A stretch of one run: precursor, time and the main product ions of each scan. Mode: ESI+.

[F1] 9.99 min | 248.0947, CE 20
strong (>30%): 84.0803 107.0496 135.0446 231.0695 246.2074
medium (5-30%): 171.0661

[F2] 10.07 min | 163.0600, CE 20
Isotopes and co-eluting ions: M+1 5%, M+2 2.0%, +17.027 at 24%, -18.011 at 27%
strong (>30%): 85.0284 103.0389

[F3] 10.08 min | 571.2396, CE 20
strong (>30%): 229.1187
medium (5-30%): 230.1209

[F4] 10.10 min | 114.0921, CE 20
strong (>30%): 70.0653

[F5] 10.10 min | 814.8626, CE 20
strong (>30%): 814.3627 814.8549

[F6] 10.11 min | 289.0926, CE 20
strong (>30%): 130.0512 147.0781

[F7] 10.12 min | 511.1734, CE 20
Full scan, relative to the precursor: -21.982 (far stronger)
strong (>30%): 365.1064
medium (5-30%): 366.1082

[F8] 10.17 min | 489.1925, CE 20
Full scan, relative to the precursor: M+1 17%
strong (>30%): 147.0772
medium (5-30%): 130.0508
weak (<5%): 101.0710 131.0536 148.0810

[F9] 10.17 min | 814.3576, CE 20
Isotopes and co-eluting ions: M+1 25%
strong (>30%): 814.3654

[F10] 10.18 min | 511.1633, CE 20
strong (>30%): 365.1053
medium (5-30%): 366.1098

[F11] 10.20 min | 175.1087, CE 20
strong (>30%): 84.0814 118.0875

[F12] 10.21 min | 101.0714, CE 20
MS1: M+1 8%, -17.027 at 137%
strong (>30%): 84.0442

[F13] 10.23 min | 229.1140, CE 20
strong (>30%): 70.0652
medium (5-30%): 132.0670

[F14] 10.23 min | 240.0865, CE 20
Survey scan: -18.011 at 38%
strong (>30%): 205.0530

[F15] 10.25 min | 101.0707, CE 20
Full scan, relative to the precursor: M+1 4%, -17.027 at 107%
strong (>30%): 84.0445

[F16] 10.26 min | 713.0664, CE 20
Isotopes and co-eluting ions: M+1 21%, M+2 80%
strong (>30%): 177.0447 179.0414 336.0535 338.0504 340.0477 391.0542 393.0515 444.0576 446.0548 499.0582 501.0556
medium (5-30%): 342.0452 448.0513 497.0624

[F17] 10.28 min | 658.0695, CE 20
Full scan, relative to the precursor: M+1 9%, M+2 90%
strong (>30%): 656.2048

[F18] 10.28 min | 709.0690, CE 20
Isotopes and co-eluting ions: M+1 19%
strong (>30%): 177.0446 336.0530 338.0500 340.0476 391.0541 444.0582 446.0549 497.0618 499.0589
medium (5-30%): 179.0420 389.0566 393.0521 442.0604 495.0652

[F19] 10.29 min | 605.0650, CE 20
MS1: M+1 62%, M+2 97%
strong (>30%): 338.0510

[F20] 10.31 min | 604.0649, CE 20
strong (>30%): 338.0515

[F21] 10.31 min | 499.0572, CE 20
strong (>30%): 179.0410

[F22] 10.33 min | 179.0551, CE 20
strong (>30%): 73.0284 85.0283

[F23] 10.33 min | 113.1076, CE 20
strong (>30%): 70.0653 113.1090

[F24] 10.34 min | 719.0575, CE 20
strong (>30%): 338.0500 340.0468 342.0441 344.0416 395.0482 448.0518 450.0486 501.0540 503.0519
medium (5-30%): 179.0413 393.0511 397.0446 446.0565 505.0516

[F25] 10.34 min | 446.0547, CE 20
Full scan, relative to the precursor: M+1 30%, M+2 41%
strong (>30%): 177.0441 179.0398

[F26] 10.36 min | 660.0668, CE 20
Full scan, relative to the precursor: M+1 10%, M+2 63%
strong (>30%): 338.0521

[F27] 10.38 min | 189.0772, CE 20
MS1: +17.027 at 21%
strong (>30%): 79.0544 84.0452 107.0495

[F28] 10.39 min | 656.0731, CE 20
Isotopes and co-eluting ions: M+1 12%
strong (>30%): 338.0533

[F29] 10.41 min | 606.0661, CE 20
strong (>30%): 338.0508

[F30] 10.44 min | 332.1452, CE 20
strong (>30%): 288.1559 332.1477
medium (5-30%): 138.1028 289.1597

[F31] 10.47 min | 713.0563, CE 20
strong (>30%): 177.0446 179.0418 336.0542 338.0508 340.0479 391.0544 393.0513 444.0581 446.0547 499.0588 501.0558
medium (5-30%): 342.0444 448.0516 497.0637

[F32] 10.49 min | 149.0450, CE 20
strong (>30%): 84.0443 130.0508
medium (5-30%): 85.0481 101.0169 102.0555
weak (<5%): 68.0489 69.0337 85.0282 101.0718 131.0538 147.0245

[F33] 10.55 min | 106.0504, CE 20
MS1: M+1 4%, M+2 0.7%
strong (>30%): 88.0390

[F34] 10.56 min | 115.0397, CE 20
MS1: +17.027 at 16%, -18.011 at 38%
strong (>30%): 70.0655

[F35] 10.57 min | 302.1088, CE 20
strong (>30%): 106.0503
medium (5-30%): 88.0398
weak (<5%): 107.0545

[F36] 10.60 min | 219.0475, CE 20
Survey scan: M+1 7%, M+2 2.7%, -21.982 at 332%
strong (>30%): 219.0479

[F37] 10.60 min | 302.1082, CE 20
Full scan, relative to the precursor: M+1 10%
strong (>30%): 106.0504
medium (5-30%): 88.0397
weak (<5%): 107.0538

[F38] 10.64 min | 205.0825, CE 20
strong (>30%): 85.0287

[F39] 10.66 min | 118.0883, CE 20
strong (>30%): 70.0651 118.0873

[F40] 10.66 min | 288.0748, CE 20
strong (>30%): 85.0284 90.0550 106.0503 126.0229
medium (5-30%): 168.0322 270.0658

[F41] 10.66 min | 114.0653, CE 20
strong (>30%): 70.0647

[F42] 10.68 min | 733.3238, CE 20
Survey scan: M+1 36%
strong (>30%): 733.3280

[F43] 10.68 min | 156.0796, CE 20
strong (>30%): 70.0650 111.0557 113.0715

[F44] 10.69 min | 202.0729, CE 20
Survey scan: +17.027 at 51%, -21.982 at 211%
strong (>30%): 84.0452 85.0282

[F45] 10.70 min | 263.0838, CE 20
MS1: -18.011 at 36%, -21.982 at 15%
strong (>30%): 203.0532

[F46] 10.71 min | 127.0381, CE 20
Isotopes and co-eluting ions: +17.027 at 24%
strong (>30%): 84.0443

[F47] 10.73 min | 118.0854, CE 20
strong (>30%): 118.0868
medium (5-30%): 70.0655

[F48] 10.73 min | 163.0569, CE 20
strong (>30%): 85.0285

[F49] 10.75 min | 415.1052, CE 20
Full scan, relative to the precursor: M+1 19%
strong (>30%): 219.0477
medium (5-30%): 220.0507
weak (<5%): 221.0513

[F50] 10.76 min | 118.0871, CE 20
strong (>30%): 118.0870

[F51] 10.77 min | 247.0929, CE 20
strong (>30%): 245.0737

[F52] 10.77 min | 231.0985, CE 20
strong (>30%): 70.0648

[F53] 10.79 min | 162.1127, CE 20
strong (>30%): 162.1153

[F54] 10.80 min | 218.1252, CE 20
strong (>30%): 70.0645

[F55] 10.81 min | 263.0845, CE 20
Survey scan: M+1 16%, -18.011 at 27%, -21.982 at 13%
strong (>30%): 84.0436 203.0524

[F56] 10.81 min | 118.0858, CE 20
strong (>30%): 118.0866

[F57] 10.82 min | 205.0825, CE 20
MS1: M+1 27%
strong (>30%): 84.0446 85.0293 130.0506

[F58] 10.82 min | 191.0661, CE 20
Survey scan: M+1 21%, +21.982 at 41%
strong (>30%): 70.0291 74.0234 76.0396 145.0612

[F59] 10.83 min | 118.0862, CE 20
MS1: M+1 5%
strong (>30%): 118.0869

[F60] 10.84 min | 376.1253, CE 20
strong (>30%): 183.0651

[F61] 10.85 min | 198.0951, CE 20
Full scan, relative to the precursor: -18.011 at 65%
strong (>30%): 69.0336 133.0502

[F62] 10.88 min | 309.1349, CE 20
strong (>30%): 97.0288 130.0505 208.0606 225.0873 273.1075 291.1182
medium (5-30%): 81.0335 84.0445 114.0551 142.0502 147.0781 192.0660 256.0819 274.1111

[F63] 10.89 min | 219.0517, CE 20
strong (>30%): 70.0655 116.0714 175.1208 219.0493

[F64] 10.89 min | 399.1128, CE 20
strong (>30%): 219.0477
medium (5-30%): 203.0524
weak (<5%): 220.0522

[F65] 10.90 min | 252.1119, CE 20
strong (>30%): 102.0548 188.0923 216.0867 234.0978

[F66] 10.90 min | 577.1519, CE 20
strong (>30%): 381.0805

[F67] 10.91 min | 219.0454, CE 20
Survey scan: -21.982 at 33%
strong (>30%): 70.0641 175.1202 219.0469

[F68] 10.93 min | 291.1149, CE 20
strong (>30%): 230.1390 276.1445

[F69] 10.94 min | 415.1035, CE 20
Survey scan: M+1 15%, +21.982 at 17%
strong (>30%): 219.0477
medium (5-30%): 220.0513

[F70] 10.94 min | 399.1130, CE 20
strong (>30%): 219.0475
medium (5-30%): 203.0534 220.0497
weak (<5%): 221.0530

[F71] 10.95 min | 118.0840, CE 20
strong (>30%): 118.0868

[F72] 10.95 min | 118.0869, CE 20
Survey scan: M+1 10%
strong (>30%): 118.0873

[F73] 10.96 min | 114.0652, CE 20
strong (>30%): 70.0658

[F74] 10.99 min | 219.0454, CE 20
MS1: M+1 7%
strong (>30%): 70.0289 74.0234 98.9752 106.0511 219.0474

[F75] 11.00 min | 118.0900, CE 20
strong (>30%): 118.0871

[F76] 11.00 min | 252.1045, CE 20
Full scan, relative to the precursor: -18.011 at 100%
strong (>30%): 216.0870 234.0975
medium (5-30%): 97.0269

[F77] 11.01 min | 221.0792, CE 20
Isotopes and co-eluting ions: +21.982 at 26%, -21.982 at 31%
strong (>30%): 70.0291 74.0232 98.9755 106.0508 130.0508

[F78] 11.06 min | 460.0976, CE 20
strong (>30%): 262.0365

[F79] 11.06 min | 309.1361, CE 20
strong (>30%): 97.0286 130.0503 208.0604 225.0878 273.1083 291.1194
medium (5-30%): 81.0330 84.0444 142.0499 147.0775 162.0549 256.0796 274.1111 292.1194

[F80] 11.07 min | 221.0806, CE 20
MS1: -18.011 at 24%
strong (>30%): 70.0288 98.9754 106.0504

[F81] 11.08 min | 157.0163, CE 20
strong (>30%): 98.9759 110.0716
medium (5-30%): 82.0522 83.0603 93.0451 111.0553

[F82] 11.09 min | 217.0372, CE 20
strong (>30%): 98.9753
medium (5-30%): 116.9859

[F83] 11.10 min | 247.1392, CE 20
strong (>30%): 70.0652 116.0718 247.1410
medium (5-30%): 88.0753

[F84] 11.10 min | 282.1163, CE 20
strong (>30%): 72.0805 110.0720 156.0773 262.1293 264.1094

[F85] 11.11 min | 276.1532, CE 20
strong (>30%): 98.9751 116.9867 147.1128
medium (5-30%): 84.0809 157.0182

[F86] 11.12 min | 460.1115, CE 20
strong (>30%): 262.0384

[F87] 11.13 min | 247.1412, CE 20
strong (>30%): 70.0650 116.0709 247.1394

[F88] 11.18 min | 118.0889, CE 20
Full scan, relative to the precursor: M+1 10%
strong (>30%): 118.0871

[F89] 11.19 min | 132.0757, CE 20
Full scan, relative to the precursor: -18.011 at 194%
strong (>30%): 74.0237

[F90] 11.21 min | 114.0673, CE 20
strong (>30%): 70.0651

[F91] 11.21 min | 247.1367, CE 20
strong (>30%): 70.0654 116.0711 247.1397
medium (5-30%): 132.0770 228.1967

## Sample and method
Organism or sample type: Homo sapiens
Acquired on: Bruker Impact II QqTOF
Preparation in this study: Serum extracted with methanol and methyl tert-butyl ether, polar phase reconstituted in acetonitrile/water; HILIC (SeQuant ZIC-pHILIC) LC-MS/MS on Bruker Impact II QqTOF, data-dependent acquisition, positive mode.
Sample: method: HILIC; SeQuant ZIC-pHILIC Column; Bruker Impact II QqTOF; material: serum; clinical group: decompensated NAFLD-related cirrhosis; chromatography: HILIC; SeQuant ZIC-pHILIC Column
Study: Cirrhosis-related metabolomics study
